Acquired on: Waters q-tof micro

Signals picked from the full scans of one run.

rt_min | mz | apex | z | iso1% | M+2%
4.66 | 806.591 | 2.5e4 | 1 | 51 | -
4.67 | 674.513 | 4.3e4 | 1 | 41 | 11
4.67 | 704.527 | 4.3e4 | - | - | -
4.67 | 700.529 | 2.0e4 | - | - | -
4.68 | 792.583 | 4.4e4 | 1 | 52 | -
4.68 | 705.529 | 1.6e4 | 1 | 32 | -
4.69 | 718.576 | 6.7e5 | - | - | -
4.69 | 744.591 | 3.9e5 | 1 | 44 | -
4.69 | 730.542 | 5.1e4 | 1 | 46 | -
4.69 | 740.557 | 3.4e4 | 1 | 43 | -
4.69 | 766.572 | 2.1e4 | 1 | 57 | -
4.70 | 770.604 | 5.1e4 | 1 | 48 | -
4.70 | 756.550 | 2.3e4 | 1 | 42 | -
4.71 | 778.574 | 1.2e4 | 1 | 44 | -
4.72 | 752.560 | 9.5e4 | 1 | 47 | 17
4.72 | 769.586 | 3.5e4 | - | - | -
4.72 | 663.455 | 2.5e4 | 1 | 51 | -
4.72 | 762.534 | 1.5e4 | 1 | 69 | -
4.72 | 840.575 | 1.2e4 | 1 | 48 | -
4.72 | 820.621 | 4.3e4 | 1 | 54 | 25
4.72 | 818.575 | 2.6e4 | 1 | 53 | -
4.73 | 706.575 | 2.0e4 | 1 | 46 | -
4.73 | 605.552 | 9.4e4 | 1 | 44 | 10
4.73 | 726.544 | 7.2e4 | 1 | 45 | 14
4.73 | 865.583 | 2.6e4 | 1 | 56 | 16
4.73 | 824.617 | 2.1e4 | 1 | 52 | 16
4.73 | 814.541 | 3.1e4 | 1 | 49 | 21
4.74 | 792.556 | 8.9e5 | 1 | 48 | 20
4.74 | 862.634 | 3.0e4 | 1 | 59 | 20
4.74 | 651.536 | 2.8e4 | 1 | 48 | 20
4.75 | 704.555 | 1.2e4 | 1 | 44 | -
4.76 | 768.558 | 4.9e4 | 1 | 50 | -
4.78 | 756.557 | 2.7e4 | 1 | 45 | -
4.78 | 734.571 | 3.3e6 | 1 | 46 | 11
4.78 | 734.847 | 8.0e4 | - | - | -
4.78 | 735.005 | 3.8e4 | 1 | 11 | -
4.78 | 735.077 | 1.2e4 | - | - | -
4.78 | 184.074 | 3.1e4 | - | - | -
4.79 | 810.602 | 2.7e5 | 1 | 50 | -
4.81 | 760.588 | 5.1e6 | 1 | 61 | 17
4.81 | 760.866 | 2.1e5 | - | - | -
4.81 | 761.028 | 1.1e5 | 1 | 22 | 1
4.81 | 761.106 | 6.1e4 | 1 | 8 | -
4.81 | 762.406 | 3.7e4 | - | - | -
4.81 | 762.238 | 2.2e4 | - | - | -
4.81 | 761.398 | 1.4e4 | 2 | 108 | -
4.82 | 731.607 | 4.2e4 | - | - | -
4.82 | 663.453 | 1.8e5 | 1 | 45 | 11
4.82 | 770.605 | 4.4e4 | 1 | 42 | -
4.83 | 786.602 | 3.2e6 | 1 | 51 | 13
4.83 | 786.887 | 6.9e4 | - | - | -
4.83 | 787.051 | 3.1e4 | - | - | -
4.83 | 818.608 | 1.8e4 | 1 | 55 | -
4.84 | 520.509 | 9.4e4 | 1 | 39 | 8
4.84 | 538.520 | 1.7e4 | 1 | 37 | 9
4.85 | 750.544 | 6.3e4 | 1 | 51 | -
4.86 | 706.575 | 8.2e4 | 1 | 42 | 11
4.86 | 808.584 | 5.7e4 | 1 | 48 | -
4.86 | 776.559 | 1.2e4 | 1 | 57 | -
4.86 | 782.570 | 5.7e4 | 1 | 48 | -
4.87 | 821.620 | 1.7e4 | - | - | -
4.87 | 794.601 | 1.4e5 | 1 | 51 | 26
4.87 | 732.591 | 1.0e5 | 1 | 45 | -
4.88 | 812.616 | 5.1e5 | 1 | 48 | 14
4.88 | 758.606 | 2.2e4 | 1 | 49 | -
4.88 | 834.600 | 1.8e4 | 1 | 50 | -
4.89 | 726.543 | 3.9e4 | 1 | 43 | 15
4.90 | 764.563 | 2.1e4 | 1 | 49 | -
4.90 | 747.568 | 1.8e4 | - | - | -
4.90 | 824.616 | 1.7e4 | 1 | 52 | 17
4.91 | 738.543 | 2.1e4 | 1 | 48 | -
4.91 | 772.584 | 1.8e4 | 1 | 37 | -
4.91 | 816.556 | 1.2e4 | 1 | 52 | 13
4.92 | 794.571 | 3.7e5 | 1 | 48 | 15
4.92 | 653.550 | 1.3e4 | 1 | 52 | 18
4.92 | 693.527 | 1.3e4 | 1 | 23 | -
4.93 | 790.550 | 5.3e4 | 1 | 47 | -
4.93 | 768.835 | 2.3e4 | - | - | -
4.93 | 768.555 | 1.8e6 | 1 | 45 | 12
4.93 | 627.535 | 7.9e4 | 1 | 44 | 11
4.93 | 820.620 | 7.4e4 | 1 | 53 | -
4.93 | 692.523 | 3.4e4 | - | - | -
4.95 | 862.633 | 1.5e4 | 1 | 58 | -
4.96 | 718.539 | 7.2e5 | 1 | 40 | 10
4.96 | 748.586 | 2.5e5 | 1 | 45 | 12
4.96 | 577.520 | 5.9e4 | 1 | 40 | 10
4.96 | 822.636 | 5.4e4 | 1 | 49 | 30
4.96 | 776.606 | 2.7e4 | - | - | -
4.97 | 796.622 | 3.4e5 | 1 | 49 | 16
4.97 | 740.522 | 2.3e4 | 1 | 44 | 14
4.97 | 744.555 | 7.6e5 | 1 | 43 | 11
4.97 | 603.536 | 4.4e4 | 1 | 45 | -
4.98 | 766.538 | 3.0e4 | 1 | 44 | -
5.00 | 776.563 | 2.2e5 | 1 | 45 | -
5.00 | 836.617 | 1.0e5 | 1 | 53 | -
5.00 | 808.587 | 1.2e4 | 1 | 50 | -
5.01 | 770.591 | 1.6e5 | 1 | 47 | 15
5.01 | 792.570 | 1.2e4 | 1 | 34 | -
5.01 | 778.574 | 1.3e5 | 1 | 47 | -
5.03 | 812.617 | 7.9e5 | 1 | 49 | 14
5.03 | 752.560 | 7.7e5 | 1 | 45 | 12
5.03 | 794.602 | 1.1e5 | 1 | 51 | -
5.03 | 540.535 | 1.0e5 | 1 | 38 | 8
5.03 | 733.621 | 3.2e4 | 1 | 43 | 10
5.03 | 834.599 | 2.4e4 | 1 | 50 | -
5.03 | 774.529 | 1.5e4 | 1 | 50 | -
5.03 | 611.540 | 1.2e4 | 1 | 48 | 11
5.05 | 718.569 | 4.8e5 | 1 | 41 | -
5.06 | 740.550 | 1.8e4 | 1 | 46 | -
5.06 | 838.632 | 1.8e5 | 1 | 53 | 16
5.06 | 745.574 | 1.6e5 | - | - | -
5.06 | 748.587 | 3.9e5 | 1 | 44 | 11
5.06 | 800.617 | 3.1e5 | 1 | 49 | 14
5.07 | 824.620 | 1.7e4 | 1 | 48 | -
5.07 | 726.544 | 4.7e4 | 1 | 45 | 13
5.07 | 820.592 | 1.8e4 | 1 | 55 | -
5.08 | 774.601 | 8.1e5 | 1 | 45 | 12
5.09 | 756.557 | 1.6e4 | 1 | 45 | -
5.09 | 798.604 | 1.4e4 | - | - | -
5.10 | 784.565 | 1.4e4 | 1 | 40 | -
5.10 | 822.636 | 1.1e5 | 1 | 53 | 17
5.11 | 768.587 | 8.0e4 | 1 | 48 | -
5.11 | 746.607 | 2.2e6 | 1 | 44 | 12
5.11 | 746.885 | 3.5e4 | - | - | -
5.11 | 747.046 | 1.2e4 | 1 | 9 | -
5.12 | 754.575 | 5.6e4 | 1 | 48 | -
5.12 | 796.619 | 1.8e5 | 1 | 50 | -
5.12 | 534.525 | 2.5e5 | 1 | 37 | 7
5.12 | 552.536 | 5.0e4 | 1 | 38 | 9
5.12 | 784.620 | 1.9e4 | 1 | 54 | -
5.12 | 574.519 | 1.2e4 | 1 | 42 | 11
5.13 | 184.074 | 1.6e4 | - | - | -
5.13 | 720.592 | 2.5e6 | 1 | 42 | 10
5.13 | 794.573 | 1.1e5 | 1 | 50 | -
5.13 | 742.573 | 6.9e4 | 1 | 42 | -
5.13 | 720.865 | 4.4e4 | - | - | -
5.13 | 721.023 | 1.8e4 | 1 | 8 | -
5.15 | 772.622 | 1.8e5 | 1 | 46 | -
5.15 | 864.650 | 3.6e4 | 1 | 58 | 18
5.17 | 770.573 | 2.2e5 | 1 | 46 | -
5.17 | 860.616 | 2.3e4 | 1 | 56 | -
5.17 | 792.557 | 1.7e4 | 1 | 39 | -
5.17 | 838.634 | 4.5e5 | 1 | 52 | 15
5.17 | 778.576 | 1.8e5 | 1 | 49 | 16
5.18 | 752.561 | 3.3e5 | 1 | 46 | -
5.18 | 774.541 | 1.8e4 | 1 | 50 | -
5.18 | 890.667 | 1.2e4 | 1 | 59 | -
5.20 | 766.575 | 1.7e4 | 1 | 55 | -
5.20 | 797.603 | 3.5e4 | - | - | -
5.20 | 782.575 | 2.4e4 | 1 | 50 | -
5.20 | 740.561 | 2.3e4 | 1 | 47 | -
5.20 | 758.574 | 4.0e4 | 1 | 48 | -
5.20 | 706.542 | 1.4e4 | 1 | 48 | -
5.21 | 812.619 | 1.9e5 | 1 | 52 | -
5.21 | 728.561 | 4.7e4 | 1 | 47 | -
5.21 | 676.530 | 3.1e4 | 1 | 40 | 10
5.21 | 826.634 | 2.1e4 | 1 | 50 | -
5.21 | 834.604 | 1.8e4 | 1 | 52 | -
5.22 | 732.559 | 1.3e5 | 1 | 46 | 14
5.22 | 754.555 | 2.1e4 | 1 | 36 | 9
5.23 | 702.546 | 3.3e5 | 1 | 42 | 11
5.23 | 724.528 | 2.9e4 | 1 | 48 | -
5.23 | 810.628 | 1.8e4 | - | - | -
5.24 | 313.275 | 1.9e4 | 1 | 22 | -
5.24 | 549.490 | 1.7e4 | 1 | 37 | 11
5.24 | 584.527 | 1.7e4 | 1 | 39 | 11
5.24 | 589.482 | 2.8e4 | 1 | 42 | 10
5.24 | 311.260 | 2.0e4 | 1 | 21 | -
5.24 | 794.599 | 1.7e4 | 1 | 45 | -
5.25 | 615.498 | 2.0e4 | 1 | 40 | -
5.25 | 610.543 | 1.5e4 | 1 | 50 | 23
5.25 | 605.456 | 1.3e4 | 1 | 38 | 13
5.26 | 780.592 | 3.0e4 | 1 | 48 | 29
5.27 | 836.617 | 2.7e4 | 1 | 51 | -
5.27 | 705.564 | 1.4e4 | - | - | -
5.28 | 754.576 | 5.2e4 | 1 | 46 | 19
5.28 | 798.634 | 4.7e4 | 1 | 38 | 15
5.28 | 864.651 | 3.1e4 | 1 | 59 | 20
5.28 | 826.577 | 2.0e4 | 1 | 44 | -
5.28 | 822.619 | 2.4e4 | 1 | 62 | 18
5.28 | 811.604 | 4.7e4 | - | - | -
5.28 | 734.606 | 3.7e4 | 1 | 45 | 12
5.29 | 766.577 | 1.5e4 | 1 | 47 | -
5.30 | 796.589 | 3.6e5 | 1 | 50 | 17
5.30 | 818.571 | 2.4e4 | 1 | 44 | -
5.30 | 822.633 | 1.6e4 | 1 | 53 | -
5.30 | 655.568 | 1.2e4 | 1 | 47 | 16
5.30 | 785.654 | 4.3e4 | 1 | 47 | 18
5.31 | 814.635 | 5.9e5 | 1 | 48 | 14
5.32 | 763.048 | 1.7e4 | 1 | 6 | -
5.32 | 826.634 | 1.3e4 | 1 | 50 | -
5.33 | 762.605 | 2.4e6 | 1 | 45 | 12
5.33 | 784.587 | 5.7e4 | 1 | 47 | 14
5.33 | 762.886 | 4.3e4 | - | - | -
5.33 | 184.074 | 1.3e4 | - | - | -
5.35 | 788.620 | 3.5e6 | 1 | 53 | 14
5.35 | 770.573 | 1.2e5 | 1 | 51 | 16
5.35 | 788.906 | 9.0e4 | - | - | -
5.35 | 811.669 | 8.9e4 | 1 | 52 | 17
5.35 | 789.069 | 4.3e4 | - | - | -
